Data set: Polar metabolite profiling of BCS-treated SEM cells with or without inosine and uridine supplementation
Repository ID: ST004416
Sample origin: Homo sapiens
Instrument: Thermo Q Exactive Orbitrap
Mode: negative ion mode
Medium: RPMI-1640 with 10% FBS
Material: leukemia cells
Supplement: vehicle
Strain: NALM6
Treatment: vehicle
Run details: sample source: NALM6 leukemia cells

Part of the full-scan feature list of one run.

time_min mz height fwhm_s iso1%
8.99 75.009 6.1e6 7 -
9.00 87.009 1.0e7 14 -
9.02 393.048 1.2e7 18 15
9.04 392.052 3.2e6 16 -
9.08 367.052 2.7e7 46 -
9.08 339.057 7.4e6 16 -
9.10 87.009 1.8e7 6 3
9.10 606.075 1.5e7 15 20
9.10 426.955 4.6e6 26 -
9.10 302.534 2.8e6 14 27
9.10 426.022 2.4e6 20 -
9.12 385.062 1.7e7 30 15
9.12 117.021 4.4e6 29 -
9.12 85.029 4.1e6 10 -
9.12 89.024 2.5e6 9 -
9.12 381.048 2.4e6 12 10
9.16 111.010 1.2e7 8 -
9.20 99.009 9.6e6 12 -
9.20 361.018 2.5e6 10 13
9.22 83.014 3.1e6 7 -
9.24 71.014 2.8e6 6 -
9.27 87.009 4.1e7 13 3
9.27 390.036 7.1e6 25 -
9.27 341.073 4.3e6 29 -
9.29 191.021 1.5e8 23 7
9.29 209.031 5.3e7 21 7
9.29 165.042 1.3e7 24 -
9.29 99.009 1.2e7 8 5
9.31 147.031 1.2e8 23 6
9.31 129.021 9.9e7 24 5
9.31 409.043 5.8e7 23 15
9.31 427.054 3.9e7 23 14
9.31 391.033 2.7e7 25 13
9.31 401.057 2.4e7 17 13
9.31 111.010 1.9e7 13 6
9.31 419.068 1.9e7 16 14
9.31 383.047 1.6e7 17 14
9.31 85.030 7.9e6 21 5
9.31 89.024 2.9e6 14 6
9.31 425.003 1.8e6 20 14
